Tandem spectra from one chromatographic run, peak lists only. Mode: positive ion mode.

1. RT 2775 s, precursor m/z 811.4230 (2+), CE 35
Peak m/z      Relative (%)
===========================
666.2284      10
680.2620      46
681.0292      17
722.7885      12
727.9428      5
736.4498      19
737.0828      100
788.5281      23
794.0320      10
995.3709      4
1066.4349     8
1164.4889     8
1165.5348     16
1222.4314     10

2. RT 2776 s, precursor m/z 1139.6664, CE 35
Peak m/z      Relative (%)
===========================
914.5312      2
1010.5168     4
1053.5488     3
1081.5477     100
1082.5115     4
1111.4896     3
1121.5535     38
1122.5802     1

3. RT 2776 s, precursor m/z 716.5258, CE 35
Peak m/z      Relative (%)
===========================
575.4313      100

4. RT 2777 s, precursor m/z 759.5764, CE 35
Peak m/z      Relative (%)
===========================
443.3673      15
466.1277      15
479.5634      25
493.4068      11
496.3139      100
497.3431      20
502.3650      61
503.3953      27
521.3817      16
533.3317      29
535.5782      20
576.5507      16
618.7783      13
691.4102      13

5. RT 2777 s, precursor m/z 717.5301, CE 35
Peak m/z      Relative (%)
===========================
575.7299      14
576.4719      100

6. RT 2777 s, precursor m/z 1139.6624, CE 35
Peak m/z      Relative (%)
===========================
914.4586      2
1010.4875     4
1053.5586     3
1081.5232     100
1082.6272     4
1111.5240     2
1121.5966     35
1122.6636     2

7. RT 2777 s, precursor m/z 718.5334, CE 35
Peak m/z      Relative (%)
===========================
575.4102      9
576.6840      21
577.4615      100

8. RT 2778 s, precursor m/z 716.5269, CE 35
Peak m/z      Relative (%)
===========================
575.3964      100

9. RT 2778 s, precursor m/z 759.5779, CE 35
Peak m/z      Relative (%)
===========================
420.3357      3
478.4264      12
479.3493      100
493.5082      12
496.3271      35
496.9910      7
497.7894      27
502.4597      76
503.4705      35
521.4280      7
619.2911      3
643.1401      6
718.6887      17
741.6846      11

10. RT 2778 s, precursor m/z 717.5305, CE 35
Peak m/z      Relative (%)
===========================
575.8502      29
576.4992      100

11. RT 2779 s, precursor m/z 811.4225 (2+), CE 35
Peak m/z      Relative (%)
===========================
666.2153      11
679.7827      9
680.4401      49
722.8082      10
736.7763      100
737.5799      31
788.2917      16
788.9557      8
793.9169      15
1066.4363     8
1164.4539     7
1165.5637     16
1166.5146     7
1222.6436     9

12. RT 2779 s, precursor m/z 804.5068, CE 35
Peak m/z      Relative (%)
===========================
350.3820      18
547.8279      40
623.8465      18
624.5192      18
642.4401      47
673.9183      27
705.2698      14
706.5168      15
729.8915      54
768.4207      26
781.5329      25
786.4013      100
787.2817      16
788.0308      18

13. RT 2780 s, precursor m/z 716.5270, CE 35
Peak m/z      Relative (%)
===========================
575.4040      100

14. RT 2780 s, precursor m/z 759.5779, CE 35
Peak m/z      Relative (%)
===========================
254.2793      47
422.0831      14
463.3033      23
478.1794      20
479.1470      72
496.2245      100
496.9900      17
502.2225      76
503.4651      71
567.4113      14
575.2670      12
576.5480      40
600.4830      11
734.5720      17

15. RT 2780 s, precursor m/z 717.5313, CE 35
Peak m/z      Relative (%)
===========================
576.3533      100

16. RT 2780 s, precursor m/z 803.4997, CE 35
Peak m/z      Relative (%)
===========================
349.3362      23
531.3707      18
543.3875      26
623.4099      74
641.3895      100
658.7603      18
673.0323      31
729.3547      70
730.0223      39
757.5609      29
767.5504      31
781.2861      22
785.0440      28
785.6558      27

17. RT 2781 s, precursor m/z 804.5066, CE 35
Peak m/z      Relative (%)
===========================
532.5112      24
533.7227      30
624.3213      28
631.9514      25
641.2726      53
642.3333      89
664.6210      28
673.5440      46
729.7680      100
730.5106      25
753.2694      28
781.5046      59
785.8785      66
786.6870      44

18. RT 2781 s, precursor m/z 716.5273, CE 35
Peak m/z      Relative (%)
===========================
575.3864      100

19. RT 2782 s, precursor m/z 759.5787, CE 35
Peak m/z      Relative (%)
===========================
282.2183      24
478.4540      26
479.4267      48
496.3722      47
497.3644      21
502.3219      37
503.4434      100
519.1711      19
521.2850      15
535.2485      17
576.3875      23
587.4789      21
630.6166      31
671.6550      23

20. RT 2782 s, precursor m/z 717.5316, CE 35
Peak m/z      Relative (%)
===========================
576.3757      100

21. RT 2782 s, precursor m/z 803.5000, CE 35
Peak m/z      Relative (%)
===========================
508.7823      22
511.4585      24
572.0571      23
623.2205      91
641.3813      100
659.1599      30
672.1624      34
672.7946      24
720.7991      29
729.1013      35
730.0779      61
737.2214      33
767.1186      32
785.3657      89

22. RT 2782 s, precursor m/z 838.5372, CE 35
Peak m/z      Relative (%)
===========================
262.1579      33
264.2835      25
543.3379      33
545.5925      31
569.4977      52
583.2545      38
584.0143      26
619.7147      29
657.4048      28
693.9294      100
708.5198      25
709.4918      36
806.8664      58
825.7916      33

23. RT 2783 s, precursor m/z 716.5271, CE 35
Peak m/z      Relative (%)
===========================
575.4319      100

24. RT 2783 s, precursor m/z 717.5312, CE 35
Peak m/z      Relative (%)
===========================
576.3597      100

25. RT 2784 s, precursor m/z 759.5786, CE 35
Peak m/z      Relative (%)
===========================
320.2054      12
428.3936      18
478.3837      76
479.3807      19
496.2324      15
497.3259      34
502.5328      100
503.4588      73
519.2672      15
520.6863      14
533.1227      12
575.3461      13
576.5475      25
597.3526      21

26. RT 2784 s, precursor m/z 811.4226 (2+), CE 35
Peak m/z      Relative (%)
===========================
666.6453      11
680.2138      51
681.0712      14
722.8036      11
723.4745      6
736.7836      100
737.5087      31
788.2691      17
788.9568      8
793.6979      8
1066.4673     10
1164.5432     7
1165.5457     19
1222.5505     10

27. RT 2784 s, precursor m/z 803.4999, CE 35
Peak m/z      Relative (%)
===========================
575.6334      19
605.3754      24
623.3638      40
641.3781      100
662.4755      16
672.9721      31
681.2846      21
720.4257      21
729.1862      15
729.9894      39
731.4825      15
777.8632      15
781.0229      38
785.7078      23

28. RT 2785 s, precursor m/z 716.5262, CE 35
Peak m/z      Relative (%)
===========================
575.4456      100

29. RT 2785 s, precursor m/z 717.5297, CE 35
Peak m/z      Relative (%)
===========================
575.6848      16
576.4816      100

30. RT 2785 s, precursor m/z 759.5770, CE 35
Peak m/z      Relative (%)
===========================
366.4195      13
467.3706      12
478.4418      55
479.5538      16
496.3615      100
497.3055      63
502.4055      47
503.0697      28
504.2890      26
519.6135      16
521.3647      29
563.3787      12
575.4897      16
592.2922      11

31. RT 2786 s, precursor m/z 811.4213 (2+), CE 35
Peak m/z      Relative (%)
===========================
666.2032      15
680.2286      45
680.9740      16
722.9346      13
728.4614      5
736.7745      100
737.4739      31
788.5223      21
793.6284      7
1066.4204     7
1164.4479     7
1165.5205     17
1166.4888     6
1222.5032     7

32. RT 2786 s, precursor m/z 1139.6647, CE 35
Peak m/z      Relative (%)
===========================
879.4763      1
1010.4443     4
1053.5901     3
1081.5608     100
1082.6080     5
1111.5442     3
1121.5686     43
1122.5571     2

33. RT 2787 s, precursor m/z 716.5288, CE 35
Peak m/z      Relative (%)
===========================
575.4216      100

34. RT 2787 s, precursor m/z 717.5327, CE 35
Peak m/z      Relative (%)
===========================
576.3548      100

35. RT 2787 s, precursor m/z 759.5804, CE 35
Peak m/z      Relative (%)
===========================
351.7011      25
442.8578      44
478.2413      45
496.2957      100
497.5097      20
502.1701      47
503.3083      31
524.8325      39
534.8271      26
553.7705      62
587.5260      42
630.8018      28
671.8417      24
738.0837      18

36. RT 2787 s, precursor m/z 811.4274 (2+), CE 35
Peak m/z      Relative (%)
===========================
666.2489      9
680.2253      43
680.9935      14
722.7675      12
723.4413      5
736.9153      100
737.8574      7
788.5051      23
794.0546      8
1066.5042     5
1164.5072     6
1165.5046     15
1166.6016     5
1222.5377     7

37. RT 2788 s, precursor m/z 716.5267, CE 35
Peak m/z      Relative (%)
===========================
575.3943      100

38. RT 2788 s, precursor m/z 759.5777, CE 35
Peak m/z      Relative (%)
===========================
282.2751      21
478.2195      79
479.2438      13
496.4069      98
497.5646      18
502.3671      100
503.4045      70
507.9546      12
520.2663      17
575.5541      19
580.3531      15
618.7753      45
630.8804      21
661.0058      13

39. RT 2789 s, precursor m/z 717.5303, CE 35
Peak m/z      Relative (%)
===========================
576.3254      100

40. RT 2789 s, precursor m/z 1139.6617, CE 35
Peak m/z      Relative (%)
===========================
879.5186      1
914.5204      1
1010.4161     4
1053.5527     4
1081.5516     100
1082.6504     4
1111.5027     3
1121.5547     40
1122.7822     1

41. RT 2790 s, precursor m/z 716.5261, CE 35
Peak m/z      Relative (%)
===========================
575.4693      100

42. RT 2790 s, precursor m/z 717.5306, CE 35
Peak m/z      Relative (%)
===========================
575.8752      31
576.4799      100

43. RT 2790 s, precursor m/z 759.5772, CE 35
Peak m/z      Relative (%)
===========================
282.1310      22
415.0989      15
461.1390      11
478.3795      73
481.3696      13
496.3560      36
497.4778      46
502.3854      50
503.5756      70
535.3472      16
576.5988      12
630.5148      100
631.3786      25
715.6122      11

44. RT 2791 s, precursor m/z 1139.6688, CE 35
Peak m/z      Relative (%)
===========================
914.5520      1
1010.4897     4
1053.5927     3
1081.5336     100
1082.6210     4
1111.5554     3
1121.5298     38
1122.6267     2

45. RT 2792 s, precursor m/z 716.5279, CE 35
Peak m/z      Relative (%)
===========================
575.4709      100

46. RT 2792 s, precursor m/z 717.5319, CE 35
Peak m/z      Relative (%)
===========================
576.3641      100
577.1193      1

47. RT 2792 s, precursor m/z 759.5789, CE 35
Peak m/z      Relative (%)
===========================
300.2792      22
318.9420      11
446.8776      39
462.8066      22
478.3904      100
479.1693      32
485.3654      12
496.3563      75
497.3807      18
502.4272      89
503.4495      23
576.6069      15
619.1679      36
630.9294      59

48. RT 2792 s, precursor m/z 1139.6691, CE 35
Peak m/z      Relative (%)
===========================
914.5614      2
1010.5525     4
1053.5375     3
1081.5734     100
1082.5701     5
1111.6561     3
1121.5684     39
1122.5400     2

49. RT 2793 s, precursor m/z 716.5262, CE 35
Peak m/z      Relative (%)
===========================
575.4245      100

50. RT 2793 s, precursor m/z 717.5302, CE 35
Peak m/z      Relative (%)
===========================
576.3328      100

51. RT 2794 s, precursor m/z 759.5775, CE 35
Peak m/z      Relative (%)
===========================
478.3620      51
479.4026      34
481.1870      19
496.1118      100
501.8122      17
502.5080      76
503.4222      55
519.7267      38
575.4300      26
576.5024      36
630.8165      21
631.4442      21
661.5035      28
737.4593      22

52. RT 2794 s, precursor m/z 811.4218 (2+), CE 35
Peak m/z      Relative (%)
===========================
666.2881      17
679.7739      9
680.4526      57
681.3416      6
722.7930      13
728.1420      6
736.7617      100
737.4633      36
788.4948      22
793.7015      10
1066.4563     10
1164.5128     9
1165.5237     20
1166.4155     7

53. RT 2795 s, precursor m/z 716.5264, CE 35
Peak m/z      Relative (%)
===========================
575.4075      100

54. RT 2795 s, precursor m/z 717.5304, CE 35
Peak m/z      Relative (%)
===========================
576.3629      100

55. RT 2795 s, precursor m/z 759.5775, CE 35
Peak m/z      Relative (%)
===========================
335.2030      19
388.6518      19
478.3383      85
496.2075      54
502.3893      100
519.2167      28
553.6951      39
587.5638      15
618.8400      34
630.8292      48
631.8817      31
636.3779      19
717.4484      14
736.8704      20

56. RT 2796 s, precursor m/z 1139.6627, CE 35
Peak m/z      Relative (%)
===========================
914.5076      1
1010.5771     4
1053.5000     3
1081.5238     100
1082.4744     4
1111.5796     2
1121.5681     37
1122.5963     1

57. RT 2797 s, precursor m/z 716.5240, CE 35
Peak m/z      Relative (%)
===========================
575.4429      100

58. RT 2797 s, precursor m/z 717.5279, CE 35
Peak m/z      Relative (%)
===========================
575.8527      33
576.4838      100

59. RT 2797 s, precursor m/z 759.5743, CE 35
Peak m/z      Relative (%)
===========================
340.8663      22
478.3303      37
479.2787      53
485.0203      17
496.2579      46
502.3768      100
503.4600      37
519.2619      33
555.9051      22
558.1239      33
628.0740      16
631.4124      55
632.7691      16
642.2257      22

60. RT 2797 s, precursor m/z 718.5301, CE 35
Peak m/z      Relative (%)
===========================
575.4673      10
577.3071      100

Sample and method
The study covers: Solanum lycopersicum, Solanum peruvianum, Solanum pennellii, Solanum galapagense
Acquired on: LTQ-FT (Thermo Fisher Scientific)
Sample: organism: Solanum habrochaites; tissue: fruit; cultivar: LA1777
Data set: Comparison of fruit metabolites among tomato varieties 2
